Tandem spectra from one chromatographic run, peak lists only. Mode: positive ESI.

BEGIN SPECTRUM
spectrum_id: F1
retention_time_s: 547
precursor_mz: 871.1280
m/z;intensité (%)
871.125;100
117.090;15
563.375;14
737.501;13
869.151;12
505.341;11
233.173;10
447.293;10
621.415;9
622.421;9
END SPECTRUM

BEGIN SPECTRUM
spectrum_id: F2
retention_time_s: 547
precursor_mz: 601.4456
m/z;intensité (%)
601.451;100
317.174;71
318.170;33
598.473;12
599.450;12
319.184;8
599.359;8
597.457;7
291.282;6
317.143;5
END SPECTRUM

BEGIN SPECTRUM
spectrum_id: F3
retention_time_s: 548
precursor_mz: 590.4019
m/z;intensité (%)
587.548;100
590.401;88
588.553;47
186.125;7
117.091;6
215.145;6
247.833;5
587.449;4
END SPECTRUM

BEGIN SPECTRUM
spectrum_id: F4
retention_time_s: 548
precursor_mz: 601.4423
m/z;intensité (%)
601.447;100
317.172;79
318.171;20
599.458;12
317.129;8
365.138;7
117.088;7
411.357;7
598.471;6
413.376;6
END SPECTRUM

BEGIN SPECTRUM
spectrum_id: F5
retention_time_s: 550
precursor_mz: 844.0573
m/z;intensité (%)
844.060;100
841.582;45
841.078;30
842.086;22
87.045;19
841.924;13
842.251;11
820.555;9
821.051;7
117.090;6
END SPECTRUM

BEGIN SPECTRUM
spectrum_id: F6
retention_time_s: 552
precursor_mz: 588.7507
m/z;intensité (%)
505.332;100
389.251;78
303.188;66
305.174;62
248.167;59
117.091;58
331.205;56
267.180;51
175.130;48
310.311;48
END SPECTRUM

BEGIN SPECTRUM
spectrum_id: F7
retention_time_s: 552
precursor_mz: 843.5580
m/z;intensité (%)
843.556;100
841.580;37
841.079;33
87.043;12
820.549;7
821.055;6
337.104;4
839.614;4
841.917;3
840.902;3
END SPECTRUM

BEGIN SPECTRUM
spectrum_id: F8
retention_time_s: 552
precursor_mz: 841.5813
m/z;intensité (%)
841.581;100
87.044;54
820.553;31
839.606;24
203.128;24
821.059;22
821.556;18
838.600;15
839.108;13
258.164;12
END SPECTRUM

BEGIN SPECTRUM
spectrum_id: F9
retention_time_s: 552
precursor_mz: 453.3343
m/z;intensité (%)
453.333;100
187.038;43
188.041;13
205.046;13
451.396;11
239.234;8
110.105;7
189.036;7
177.113;6
451.175;6
END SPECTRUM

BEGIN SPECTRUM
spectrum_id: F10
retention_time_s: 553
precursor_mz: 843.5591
m/z;intensité (%)
843.557;100
841.580;38
841.081;35
87.044;14
820.558;6
841.224;4
821.050;3
840.600;3
841.921;3
839.613;3
END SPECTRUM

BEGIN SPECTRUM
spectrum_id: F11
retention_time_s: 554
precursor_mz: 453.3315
m/z;intensité (%)
453.333;100
187.036;66
188.039;13
172.152;8
413.273;7
95.085;6
121.104;6
239.128;6
451.361;5
437.178;5
END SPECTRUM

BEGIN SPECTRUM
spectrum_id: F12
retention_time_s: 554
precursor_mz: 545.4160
m/z;intensité (%)
545.419;100
233.111;44
261.147;17
542.421;12
543.410;10
167.103;9
235.125;9
543.442;9
338.116;7
543.354;6
END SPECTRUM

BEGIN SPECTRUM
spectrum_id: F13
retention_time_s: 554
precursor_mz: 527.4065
m/z;intensité (%)
527.405;100
190.904;32
525.297;24
243.136;16
525.860;14
101.072;10
509.410;9
292.257;8
244.134;8
358.809;7
END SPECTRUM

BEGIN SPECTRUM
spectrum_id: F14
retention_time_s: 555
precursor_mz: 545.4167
m/z;intensité (%)
545.417;100
233.115;22
543.448;9
261.147;9
250.255;5
233.077;5
543.406;5
186.127;5
234.125;4
337.112;4
END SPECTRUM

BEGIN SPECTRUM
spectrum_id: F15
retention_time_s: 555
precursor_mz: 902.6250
m/z;intensité (%)
902.625;100
900.148;33
900.666;24
899.680;20
899.636;17
587.545;10
99.080;9
815.544;7
117.094;7
898.654;6
END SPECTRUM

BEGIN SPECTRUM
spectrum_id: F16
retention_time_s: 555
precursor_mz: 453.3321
m/z;intensité (%)
453.331;100
187.037;48
187.001;13
451.236;10
169.039;8
188.044;8
386.227;7
190.903;7
205.045;7
83.021;6
END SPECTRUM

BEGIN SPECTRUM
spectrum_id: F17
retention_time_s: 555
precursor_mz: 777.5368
m/z;intensité (%)
777.539;100
775.563;39
775.056;25
87.045;15
81.031;14
157.117;11
694.000;10
773.523;9
207.126;8
774.091;8
END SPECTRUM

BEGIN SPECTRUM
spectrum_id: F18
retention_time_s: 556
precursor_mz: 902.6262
m/z;intensité (%)
902.628;100
900.150;26
900.654;24
899.610;10
899.682;9
175.133;7
587.546;5
679.455;5
117.094;4
81.031;4
END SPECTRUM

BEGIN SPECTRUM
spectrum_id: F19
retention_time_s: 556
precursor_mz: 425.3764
m/z;intensité (%)
109.102;100
152.993;99
162.979;88
165.092;83
123.118;79
147.116;73
272.244;63
311.271;62
407.370;62
161.132;61
END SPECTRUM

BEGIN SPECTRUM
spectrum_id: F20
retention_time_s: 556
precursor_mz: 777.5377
m/z;intensité (%)
777.532;100
775.563;25
775.061;16
117.092;16
157.121;12
693.986;9
115.075;7
99.078;7
679.463;6
118.093;5
END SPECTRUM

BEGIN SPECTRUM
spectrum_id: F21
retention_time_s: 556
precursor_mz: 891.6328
m/z;intensité (%)
117.090;100
889.663;79
273.184;61
175.131;42
302.212;30
81.069;25
234.180;24
282.201;24
101.097;24
99.082;23
END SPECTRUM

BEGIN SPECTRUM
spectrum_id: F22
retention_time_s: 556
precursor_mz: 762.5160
m/z;intensité (%)
762.508;100
760.537;26
101.070;23
760.027;23
87.043;20
117.091;20
99.080;20
445.233;19
157.124;17
525.342;13
END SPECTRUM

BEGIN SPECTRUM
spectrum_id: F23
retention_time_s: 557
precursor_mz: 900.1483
m/z;intensité (%)
900.152;100
117.095;28
679.458;26
587.540;24
737.493;23
898.167;22
175.130;18
735.488;18
233.174;18
505.336;17
END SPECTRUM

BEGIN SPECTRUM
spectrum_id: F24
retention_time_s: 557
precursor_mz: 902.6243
m/z;intensité (%)
902.626;100
900.647;26
900.146;23
899.672;6
117.091;3
175.134;3
505.345;3
899.154;3
900.555;2
563.368;2
END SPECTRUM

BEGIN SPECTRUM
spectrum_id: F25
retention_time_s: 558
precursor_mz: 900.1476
m/z;intensité (%)
900.146;100
117.091;23
175.132;17
563.377;14
447.296;11
621.421;11
505.341;11
99.080;9
313.195;9
389.253;9
END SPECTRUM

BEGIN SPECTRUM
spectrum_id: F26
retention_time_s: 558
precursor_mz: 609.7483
m/z;intensité (%)
609.750;100
215.150;5
186.124;5
606.460;5
117.090;5
244.164;5
247.831;4
389.251;4
81.028;4
409.274;4
END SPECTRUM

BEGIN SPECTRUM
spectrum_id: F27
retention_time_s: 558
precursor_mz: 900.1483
m/z;intensité (%)
900.147;100
505.333;24
621.414;17
795.548;16
175.136;15
563.379;15
679.460;14
737.492;13
117.090;12
99.080;12
END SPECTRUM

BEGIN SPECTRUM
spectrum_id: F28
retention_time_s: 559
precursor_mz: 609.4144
m/z;intensité (%)
609.414;100
233.171;7
267.188;5
81.032;5
273.180;5
563.375;5
606.414;4
117.091;4
215.144;3
607.466;3
END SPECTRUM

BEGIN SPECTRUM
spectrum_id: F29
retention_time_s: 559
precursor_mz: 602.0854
m/z;intensité (%)
319.188;100
117.091;44
247.831;27
267.178;22
175.133;20
81.031;18
115.081;18
380.250;17
244.168;15
599.423;14
END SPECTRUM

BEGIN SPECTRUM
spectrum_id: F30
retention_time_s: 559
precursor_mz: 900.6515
m/z;intensité (%)
900.653;100
737.499;15
117.092;13
505.337;13
899.139;12
621.413;11
175.131;10
897.658;10
898.175;10
563.378;9
END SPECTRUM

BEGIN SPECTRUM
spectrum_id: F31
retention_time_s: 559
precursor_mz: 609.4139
m/z;intensité (%)
609.411;100
117.092;7
233.174;5
247.836;4
87.041;4
215.136;4
227.816;4
389.260;3
81.029;3
305.868;3
END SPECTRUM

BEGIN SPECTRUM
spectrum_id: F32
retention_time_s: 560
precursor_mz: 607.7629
m/z;intensité (%)
117.091;100
604.460;82
244.173;71
447.293;67
605.485;67
389.256;65
215.143;64
505.337;61
233.170;58
81.031;53
END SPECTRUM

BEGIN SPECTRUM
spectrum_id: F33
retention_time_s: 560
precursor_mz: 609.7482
m/z;intensité (%)
609.750;100
117.092;8
247.829;6
175.132;5
248.164;5
186.124;5
563.371;5
273.190;4
505.339;4
81.032;3
END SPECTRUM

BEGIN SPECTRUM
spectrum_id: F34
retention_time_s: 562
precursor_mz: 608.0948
m/z;intensité (%)
563.379;100
389.251;96
117.091;94
305.878;85
247.832;84
267.174;80
175.133;77
371.241;77
409.268;76
233.175;70
END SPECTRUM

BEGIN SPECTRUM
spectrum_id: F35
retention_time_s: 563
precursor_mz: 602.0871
m/z;intensité (%)
117.090;100
186.123;100
244.166;91
247.827;73
447.295;69
273.186;68
175.131;63
267.179;61
380.250;53
233.173;49
END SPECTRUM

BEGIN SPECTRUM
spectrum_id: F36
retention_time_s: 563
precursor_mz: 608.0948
m/z;intensité (%)
244.170;100
267.177;80
215.142;71
247.828;66
273.187;55
447.303;54
302.205;54
604.407;53
409.266;51
233.172;47
END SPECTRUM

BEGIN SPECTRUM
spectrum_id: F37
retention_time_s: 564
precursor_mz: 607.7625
m/z;intensité (%)
186.123;100
447.291;62
247.831;56
267.180;48
380.243;48
604.408;48
117.090;44
505.334;44
175.129;42
215.145;40
END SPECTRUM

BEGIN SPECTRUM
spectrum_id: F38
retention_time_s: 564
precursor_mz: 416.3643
m/z;intensité (%)
416.365;100
151.075;55
150.069;9
191.107;9
177.090;6
152.083;6
123.078;5
205.124;4
122.072;2
END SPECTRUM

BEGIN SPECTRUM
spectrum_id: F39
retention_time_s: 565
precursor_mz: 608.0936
m/z;intensité (%)
215.142;100
186.122;94
247.833;74
563.377;47
117.091;46
244.164;45
175.136;41
287.197;37
305.872;37
87.043;33
END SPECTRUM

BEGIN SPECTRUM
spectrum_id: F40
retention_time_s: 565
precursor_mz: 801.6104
m/z;intensité (%)
801.605;100
157.118;11
87.044;8
186.125;7
798.646;7
215.155;6
798.243;5
797.578;5
439.105;5
365.130;5
END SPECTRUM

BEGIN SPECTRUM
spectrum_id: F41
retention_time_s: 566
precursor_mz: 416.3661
m/z;intensité (%)
416.364;100
151.075;53
191.110;10
152.083;9
177.088;7
302.844;6
161.097;5
205.121;5
150.065;5
371.240;5
END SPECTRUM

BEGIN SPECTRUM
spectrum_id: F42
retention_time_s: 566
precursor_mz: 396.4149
m/z;intensité (%)
144.138;100
337.098;93
338.112;92
217.206;71
145.100;66
223.908;64
331.185;62
365.419;62
172.150;49
109.101;48
END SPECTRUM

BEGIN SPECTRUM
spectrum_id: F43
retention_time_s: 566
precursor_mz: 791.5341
m/z;intensité (%)
791.531;100
789.560;26
789.054;21
768.521;14
227.201;14
99.080;13
788.538;12
235.159;11
157.121;10
117.092;10
END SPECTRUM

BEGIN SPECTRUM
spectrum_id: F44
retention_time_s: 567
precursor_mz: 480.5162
m/z;intensité (%)
480.515;100
256.264;11
109.102;5
271.322;5
438.017;5
284.818;4
225.042;4
240.276;4
382.364;4
197.079;3
END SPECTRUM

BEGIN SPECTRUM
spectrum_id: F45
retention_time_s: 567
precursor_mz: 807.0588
m/z;intensité (%)
807.057;100
803.613;26
805.087;19
804.596;15
805.534;13
233.177;12
157.123;11
101.065;9
87.045;8
802.877;8
END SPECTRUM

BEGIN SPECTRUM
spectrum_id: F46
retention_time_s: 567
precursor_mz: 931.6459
m/z;intensité (%)
931.643;100
929.166;20
929.668;14
117.091;11
447.294;6
302.205;5
175.133;5
215.147;5
389.260;5
621.420;4
END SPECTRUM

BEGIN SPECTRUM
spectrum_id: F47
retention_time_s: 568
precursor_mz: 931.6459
m/z;intensité (%)
931.645;100
929.676;20
929.164;18
117.091;10
927.655;6
928.647;5
679.461;4
506.321;3
505.335;3
677.448;3
END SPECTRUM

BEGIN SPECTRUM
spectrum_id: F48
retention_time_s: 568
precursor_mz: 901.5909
m/z;intensité (%)
901.600;100
899.623;25
899.125;18
878.596;15
87.044;15
879.091;11
447.295;9
795.537;7
175.133;7
117.088;7
END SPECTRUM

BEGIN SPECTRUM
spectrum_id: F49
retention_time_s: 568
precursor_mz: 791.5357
m/z;intensité (%)
791.535;100
789.555;45
789.058;30
87.044;12
206.139;12
117.090;12
787.542;12
157.125;11
788.543;10
99.079;9
END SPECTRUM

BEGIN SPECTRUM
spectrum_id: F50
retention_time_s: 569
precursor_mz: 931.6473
m/z;intensité (%)
931.647;100
929.170;13
929.663;13
117.090;6
679.475;3
175.137;3
928.659;3
928.153;3
737.489;2
157.106;2
END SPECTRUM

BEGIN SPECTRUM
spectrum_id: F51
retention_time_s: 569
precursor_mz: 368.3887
m/z;intensité (%)
368.388;100
366.138;83
231.048;5
169.104;4
163.148;4
123.083;3
327.162;3
END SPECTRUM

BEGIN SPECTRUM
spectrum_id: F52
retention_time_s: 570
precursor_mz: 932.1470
m/z;intensité (%)
932.147;100
929.679;21
929.168;20
930.634;13
930.170;10
175.135;3
117.091;3
928.662;3
880.619;3
928.162;3
END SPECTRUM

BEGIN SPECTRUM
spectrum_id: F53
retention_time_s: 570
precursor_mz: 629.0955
m/z;intensité (%)
629.094;100
117.090;14
627.490;9
305.871;9
625.507;8
81.030;7
626.498;6
505.338;6
563.368;6
233.176;6
END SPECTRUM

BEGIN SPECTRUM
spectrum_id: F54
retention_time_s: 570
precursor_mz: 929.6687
m/z;intensité (%)
929.670;100
117.092;24
273.186;20
928.157;20
679.466;17
389.250;16
853.586;15
737.504;15
563.380;15
233.177;14
END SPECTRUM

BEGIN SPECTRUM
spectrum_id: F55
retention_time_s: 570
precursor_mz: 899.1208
m/z;intensité (%)
899.123;100
87.045;57
879.094;34
878.602;25
879.602;24
117.091;20
897.132;19
81.031;14
175.134;14
841.921;14
END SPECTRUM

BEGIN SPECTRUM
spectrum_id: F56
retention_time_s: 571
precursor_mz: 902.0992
m/z;intensité (%)
902.103;100
899.623;34
899.123;24
900.132;16
87.043;10
878.591;7
879.603;6
879.098;5
898.941;2
842.919;2
END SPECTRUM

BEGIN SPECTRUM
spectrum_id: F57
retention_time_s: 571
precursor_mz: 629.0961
m/z;intensité (%)
629.095;100
626.502;7
247.825;6
244.164;5
627.439;5
186.125;5
447.290;5
625.495;4
117.089;4
389.259;4
END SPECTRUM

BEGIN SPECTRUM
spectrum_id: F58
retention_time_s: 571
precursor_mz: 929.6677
m/z;intensité (%)
929.670;100
117.092;31
679.470;21
505.334;21
737.500;19
99.081;15
563.383;13
928.145;13
795.542;12
447.292;12
END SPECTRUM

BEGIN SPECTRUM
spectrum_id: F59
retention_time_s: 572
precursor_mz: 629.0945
m/z;intensité (%)
629.095;100
621.418;7
267.179;6
409.268;5
99.081;5
447.289;4
244.165;4
331.219;4
175.129;4
626.490;4
END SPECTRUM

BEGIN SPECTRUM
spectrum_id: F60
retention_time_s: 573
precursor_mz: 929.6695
m/z;intensité (%)
929.669;100
737.501;23
621.422;23
679.462;19
117.091;18
927.185;17
505.335;17
175.133;17
563.375;16
447.290;15
END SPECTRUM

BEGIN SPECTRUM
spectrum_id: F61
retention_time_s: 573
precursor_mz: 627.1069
m/z;intensité (%)
625.499;100
117.090;60
267.179;50
447.296;41
247.831;40
389.250;36
302.210;31
505.336;31
186.126;28
563.382;26
END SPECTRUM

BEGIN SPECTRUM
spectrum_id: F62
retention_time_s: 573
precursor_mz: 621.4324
m/z;intensité (%)
619.366;100
409.264;86
247.830;79
81.030;74
438.285;65
186.123;48
248.164;48
273.183;46
619.080;46
117.089;44
END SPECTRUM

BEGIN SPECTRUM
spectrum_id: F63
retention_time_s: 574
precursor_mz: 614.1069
m/z;intensité (%)
175.133;100
108.085;94
117.090;86
137.108;73
233.172;43
81.030;41
99.081;35
195.802;34
186.121;34
87.045;30
END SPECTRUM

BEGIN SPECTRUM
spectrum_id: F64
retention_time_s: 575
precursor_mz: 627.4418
m/z;intensité (%)
625.501;100
317.174;44
389.250;35
621.428;35
447.292;34
117.092;29
505.332;29
247.831;29
186.123;28
563.376;23
END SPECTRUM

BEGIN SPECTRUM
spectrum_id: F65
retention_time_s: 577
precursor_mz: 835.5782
m/z;intensité (%)
835.580;100
833.611;30
467.307;21
81.030;21
233.175;21
380.246;20
795.550;20
833.100;20
101.097;20
447.304;20
END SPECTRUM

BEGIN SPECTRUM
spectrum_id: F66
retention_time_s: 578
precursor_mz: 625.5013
m/z;intensité (%)
625.501;100
247.831;28
186.126;22
305.873;22
267.178;19
447.293;18
117.091;18
409.271;18
81.032;18
622.419;18
END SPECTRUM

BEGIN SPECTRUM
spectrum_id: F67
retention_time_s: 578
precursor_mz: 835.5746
m/z;intensité (%)
835.575;100
496.337;23
117.092;22
833.096;18
554.375;17
157.121;17
833.618;16
583.392;15
229.143;15
783.177;14
END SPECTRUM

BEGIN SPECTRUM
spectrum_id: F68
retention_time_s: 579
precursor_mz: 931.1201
m/z;intensité (%)
931.126;100
929.170;75
928.141;26
928.649;23
737.498;18
563.376;18
621.417;15
175.134;15
795.553;15
87.043;14
END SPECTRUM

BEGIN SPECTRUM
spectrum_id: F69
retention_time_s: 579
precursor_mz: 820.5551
m/z;intensité (%)
820.556;100
818.585;22
818.070;17
764.521;15
157.124;14
797.557;12
798.064;11
797.539;10
816.537;10
816.595;9
END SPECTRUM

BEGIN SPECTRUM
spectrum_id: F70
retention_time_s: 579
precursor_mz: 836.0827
m/z;intensité (%)
836.079;100
833.599;21
438.794;17
99.081;16
157.121;14
834.094;13
117.091;13
380.251;12
233.176;11
305.869;11
END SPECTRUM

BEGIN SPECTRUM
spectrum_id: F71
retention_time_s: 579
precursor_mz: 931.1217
m/z;intensité (%)
931.120;100
929.165;63
928.644;28
928.141;24
87.043;11
679.458;8
99.080;7
505.341;7
621.423;6
908.125;6
END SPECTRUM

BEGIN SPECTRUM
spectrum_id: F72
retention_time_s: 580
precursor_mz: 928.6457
m/z;intensité (%)
928.645;100
87.042;56
908.119;35
795.543;34
621.415;33
563.379;31
907.622;30
505.335;29
926.685;27
925.664;26
END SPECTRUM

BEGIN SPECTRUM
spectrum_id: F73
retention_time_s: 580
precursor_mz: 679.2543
m/z;intensité (%)
365.136;100
337.105;40
366.139;20
677.407;15
338.108;12
677.507;4
END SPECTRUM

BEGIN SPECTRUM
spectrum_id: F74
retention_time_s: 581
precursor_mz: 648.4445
m/z;intensité (%)
337.104;100
648.442;73
338.106;13
244.167;9
247.833;7
646.433;6
117.085;5
505.333;4
END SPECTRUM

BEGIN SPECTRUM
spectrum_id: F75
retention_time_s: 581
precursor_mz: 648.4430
m/z;intensité (%)
337.104;100
648.444;55
338.108;15
186.123;4
646.520;4
END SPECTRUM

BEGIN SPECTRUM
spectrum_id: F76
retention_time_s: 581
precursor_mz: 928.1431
m/z;intensité (%)
928.144;100
87.043;87
907.617;65
926.168;29
908.122;27
389.253;26
908.621;24
117.089;22
233.173;18
924.131;17
END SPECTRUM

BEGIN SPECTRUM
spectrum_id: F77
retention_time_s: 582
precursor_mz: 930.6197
m/z;intensité (%)
930.620;100
928.144;32
928.644;24
907.618;6
87.045;5
908.116;4
737.504;3
621.410;3
927.185;3
679.465;3
END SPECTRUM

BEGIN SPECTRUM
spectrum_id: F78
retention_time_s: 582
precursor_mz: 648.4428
m/z;intensité (%)
648.443;100
337.104;83
338.110;9
117.091;6
646.937;5
608.416;4
505.325;4
115.074;4
81.032;4
267.174;3
END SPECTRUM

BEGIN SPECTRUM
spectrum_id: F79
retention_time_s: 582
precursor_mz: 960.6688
m/z;intensité (%)
960.668;100
958.692;15
958.191;12
117.092;7
957.659;3
621.416;3
505.327;2
795.540;2
958.003;2
957.177;2
END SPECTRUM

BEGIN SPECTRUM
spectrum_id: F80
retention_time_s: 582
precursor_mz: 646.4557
m/z;intensité (%)
337.104;100
117.087;23
505.329;20
447.288;20
380.251;19
563.387;17
81.031;16
621.416;14
646.455;14
215.144;13
END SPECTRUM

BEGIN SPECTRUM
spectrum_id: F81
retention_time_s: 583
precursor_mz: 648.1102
m/z;intensité (%)
648.108;100
337.103;57
117.091;7
175.133;7
273.186;4
338.108;4
467.306;3
81.031;3
646.435;3
645.784;3
END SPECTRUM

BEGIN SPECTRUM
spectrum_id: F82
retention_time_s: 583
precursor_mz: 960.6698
m/z;intensité (%)
960.668;100
958.686;15
958.191;11
679.464;4
795.545;3
87.043;3
737.510;3
117.092;2
563.378;2
957.678;2
END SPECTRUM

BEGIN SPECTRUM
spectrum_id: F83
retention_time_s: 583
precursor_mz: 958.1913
m/z;intensité (%)
958.187;100
621.418;31
175.133;27
337.107;21
679.456;19
795.536;18
680.466;16
911.616;14
117.086;13
233.176;13
END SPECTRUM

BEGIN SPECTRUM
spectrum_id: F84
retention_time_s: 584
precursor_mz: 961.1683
m/z;intensité (%)
961.168;100
958.692;22
958.192;19
959.659;16
959.196;10
957.679;3
117.089;3
795.543;3
737.503;2
621.415;2
END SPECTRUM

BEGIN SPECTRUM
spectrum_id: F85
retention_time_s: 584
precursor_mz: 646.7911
m/z;intensité (%)
337.103;100
117.092;22
505.327;21
447.293;19
99.081;19
371.243;18
621.421;17
215.146;16
157.103;13
305.875;13
END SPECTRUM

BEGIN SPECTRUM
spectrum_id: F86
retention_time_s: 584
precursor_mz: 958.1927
m/z;intensité (%)
958.186;100
737.505;23
175.134;20
621.414;19
233.176;16
679.463;16
563.372;16
853.588;14
956.210;14
955.699;14
END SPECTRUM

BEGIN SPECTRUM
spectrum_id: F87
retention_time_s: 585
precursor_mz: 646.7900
m/z;intensité (%)
337.103;100
117.090;31
267.179;29
81.031;29
247.828;26
505.334;22
233.174;21
244.163;21
646.793;19
186.121;18
END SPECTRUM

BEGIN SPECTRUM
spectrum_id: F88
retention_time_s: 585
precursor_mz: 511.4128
m/z;intensité (%)
511.413;100
142.938;31
227.140;12
282.280;11
509.503;10
228.143;6
254.254;6
509.422;6
271.276;3
494.423;2
END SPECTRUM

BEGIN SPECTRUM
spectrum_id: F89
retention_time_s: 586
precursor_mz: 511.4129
m/z;intensité (%)
511.410;100
142.938;32
227.141;18
254.253;13
509.503;10
508.585;6
509.266;6
282.283;5
283.283;4
445.493;4
END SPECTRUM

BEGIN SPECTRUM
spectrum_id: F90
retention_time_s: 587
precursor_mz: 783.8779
m/z;intensité (%)
783.876;100
782.213;18
781.870;12
781.630;8
87.044;7
737.504;7
781.206;7
679.468;6
229.143;6
380.250;5
END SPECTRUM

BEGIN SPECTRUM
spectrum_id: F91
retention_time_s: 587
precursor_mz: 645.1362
m/z;intensité (%)
447.289;100
117.091;94
267.178;91
81.031;91
389.255;90
409.266;84
621.418;84
563.378;75
438.289;75
247.830;72
END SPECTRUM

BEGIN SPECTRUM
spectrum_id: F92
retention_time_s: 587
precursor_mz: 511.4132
m/z;intensité (%)
142.938;100
511.418;65
509.511;29
282.278;21
254.246;15
509.248;14
227.139;13
160.951;10
95.086;9
197.120;7
END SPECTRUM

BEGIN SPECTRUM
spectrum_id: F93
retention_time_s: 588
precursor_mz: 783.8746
m/z;intensité (%)
783.873;100
781.884;26
782.223;26
781.537;20
781.202;9
780.556;9
737.513;8
175.129;8
438.788;7
525.347;7
END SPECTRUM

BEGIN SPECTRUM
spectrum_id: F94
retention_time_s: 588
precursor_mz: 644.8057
m/z;intensité (%)
175.132;100
117.092;80
389.255;67
247.831;66
505.333;66
563.376;60
621.417;54
447.291;54
186.122;52
438.292;49
END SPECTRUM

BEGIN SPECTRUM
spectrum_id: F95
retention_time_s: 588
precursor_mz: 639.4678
m/z;intensité (%)
117.092;100
247.832;89
99.078;67
409.270;66
637.184;63
305.873;61
505.331;61
467.308;54
621.420;49
81.031;48
END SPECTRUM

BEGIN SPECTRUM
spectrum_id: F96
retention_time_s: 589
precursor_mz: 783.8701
m/z;intensité (%)
783.875;100
782.224;18
781.889;13
781.542;11
781.207;9
87.043;7
780.564;6
679.454;6
389.250;5
738.507;5
END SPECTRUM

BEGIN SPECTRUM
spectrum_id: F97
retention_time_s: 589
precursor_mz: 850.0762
m/z;intensité (%)
850.077;100
847.608;31
847.099;15
826.571;12
848.109;12
157.121;8
87.044;7
808.007;7
846.587;7
142.939;7
END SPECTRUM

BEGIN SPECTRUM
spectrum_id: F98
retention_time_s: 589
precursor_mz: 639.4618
m/z;intensité (%)
447.291;100
438.292;88
117.090;84
175.132;79
247.834;79
467.313;71
409.266;64
81.031;62
380.246;61
505.337;56
END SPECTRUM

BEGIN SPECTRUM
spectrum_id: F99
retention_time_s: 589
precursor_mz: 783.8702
m/z;intensité (%)
783.873;100
782.222;27
781.888;18
781.539;15
233.173;8
99.080;6
87.045;6
737.501;5
175.132;5
776.557;5
END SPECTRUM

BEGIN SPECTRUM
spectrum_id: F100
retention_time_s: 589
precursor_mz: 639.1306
m/z;intensité (%)
467.308;100
175.131;100
389.248;98
380.248;96
117.091;90
186.123;84
447.294;78
505.341;73
247.828;71
267.176;70
END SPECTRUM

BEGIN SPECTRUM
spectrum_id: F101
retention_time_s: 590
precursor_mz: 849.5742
m/z;intensité (%)
849.576;100
847.606;52
847.103;18
845.582;17
365.134;13
808.003;12
846.659;10
847.242;10
157.120;10
827.582;8
END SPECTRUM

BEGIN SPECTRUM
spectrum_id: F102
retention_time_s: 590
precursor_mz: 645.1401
m/z;intensité (%)
117.091;100
505.338;92
438.289;74
447.295;70
389.249;69
621.418;63
87.043;62
247.831;61
286.860;59
186.125;58
END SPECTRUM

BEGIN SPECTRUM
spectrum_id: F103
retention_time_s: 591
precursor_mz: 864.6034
m/z;intensité (%)
864.596;100
860.579;41
860.925;32
862.616;27
861.261;26
860.252;19
861.639;17
862.131;16
861.915;14
861.583;11
END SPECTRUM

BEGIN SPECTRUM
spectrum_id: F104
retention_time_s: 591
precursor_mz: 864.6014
m/z;intensité (%)
864.595;100
861.252;39
860.923;37
862.619;32
862.125;30
860.584;28
255.240;12
206.138;11
175.129;11
861.596;11
END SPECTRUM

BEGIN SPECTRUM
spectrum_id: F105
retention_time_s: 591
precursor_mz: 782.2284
m/z;intensité (%)
782.222;100
780.560;62
447.292;50
737.513;49
124.086;45
175.132;43
157.121;40
779.510;38
255.230;35
779.558;35
END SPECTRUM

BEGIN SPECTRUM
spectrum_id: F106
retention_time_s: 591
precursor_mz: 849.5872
m/z;intensité (%)
849.577;100
847.598;33
847.098;27
87.043;15
808.000;11
206.142;11
845.578;11
515.855;9
99.080;9
847.248;9
END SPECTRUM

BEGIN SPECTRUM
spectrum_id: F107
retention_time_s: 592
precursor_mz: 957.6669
m/z;intensité (%)
957.667;100
87.044;59
737.499;50
563.375;50
621.417;48
936.633;46
679.459;44
937.142;44
795.544;42
447.293;37
END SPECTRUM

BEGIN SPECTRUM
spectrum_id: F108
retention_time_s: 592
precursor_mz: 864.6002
m/z;intensité (%)
864.600;100
860.913;17
862.643;15
862.120;14
861.606;11
861.231;10
861.732;7
861.939;7
101.098;6
860.237;6
END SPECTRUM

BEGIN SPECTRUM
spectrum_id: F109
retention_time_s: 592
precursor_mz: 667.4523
m/z;intensité (%)
667.452;100
365.139;27
325.198;22
87.044;21
117.088;20
648.099;18
247.831;17
99.081;17
385.233;13
648.452;13
END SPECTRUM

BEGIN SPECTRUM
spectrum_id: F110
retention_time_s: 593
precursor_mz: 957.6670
m/z;intensité (%)
957.669;100
87.044;39
937.149;38
563.379;38
679.454;36
737.495;36
937.639;35
936.636;30
853.583;28
795.545;27
END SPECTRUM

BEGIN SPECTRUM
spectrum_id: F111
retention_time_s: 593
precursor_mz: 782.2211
m/z;intensité (%)
782.213;100
117.090;76
87.044;48
779.514;48
447.294;38
99.079;31
780.516;31
389.255;30
621.423;30
467.323;29
END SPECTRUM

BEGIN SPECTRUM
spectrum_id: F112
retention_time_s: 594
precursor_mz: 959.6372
m/z;intensité (%)
959.645;100
957.667;34
957.164;27
87.043;7
621.422;6
679.460;5
737.504;5
936.637;5
563.377;5
937.644;5
END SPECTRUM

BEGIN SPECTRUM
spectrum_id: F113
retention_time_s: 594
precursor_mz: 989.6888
m/z;intensité (%)
989.688;100
961.162;14
987.702;13
987.212;9
986.200;9
986.709;8
960.664;6
960.691;6
961.658;5
960.129;5
END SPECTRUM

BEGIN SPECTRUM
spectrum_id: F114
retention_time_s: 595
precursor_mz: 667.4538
m/z;intensité (%)
667.456;100
215.143;7
247.827;6
99.082;6
186.127;5
101.070;5
87.042;5
496.332;5
157.103;5
365.134;5
END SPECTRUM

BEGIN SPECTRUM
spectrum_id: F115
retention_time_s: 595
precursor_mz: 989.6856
m/z;intensité (%)
989.685;100
987.711;24
987.209;16
986.690;9
81.030;6
986.165;5
986.216;5
737.496;5
337.107;5
679.447;5
END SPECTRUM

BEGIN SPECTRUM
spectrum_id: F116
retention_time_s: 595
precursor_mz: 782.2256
m/z;intensité (%)
782.220;100
255.234;53
175.134;46
779.509;44
87.043;39
267.173;33
780.223;31
737.508;30
496.333;28
467.308;28
END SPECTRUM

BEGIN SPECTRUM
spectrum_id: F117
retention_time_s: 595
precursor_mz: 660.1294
m/z;intensité (%)
657.770;100
657.450;82
657.510;77
658.107;66
215.146;40
658.508;36
658.462;35
373.235;29
656.772;26
115.076;24
END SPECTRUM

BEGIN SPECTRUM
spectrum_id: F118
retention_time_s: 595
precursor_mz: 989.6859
m/z;intensité (%)
989.687;100
987.714;29
987.209;20
986.685;8
986.196;6
445.270;4
960.661;4
621.416;4
563.389;3
737.499;3
END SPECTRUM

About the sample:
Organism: Homo sapiens
Acquired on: maXis
Study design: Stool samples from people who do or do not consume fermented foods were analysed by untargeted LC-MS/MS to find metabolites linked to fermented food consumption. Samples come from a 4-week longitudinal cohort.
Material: feces
Data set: Danone fermentation study
Accession: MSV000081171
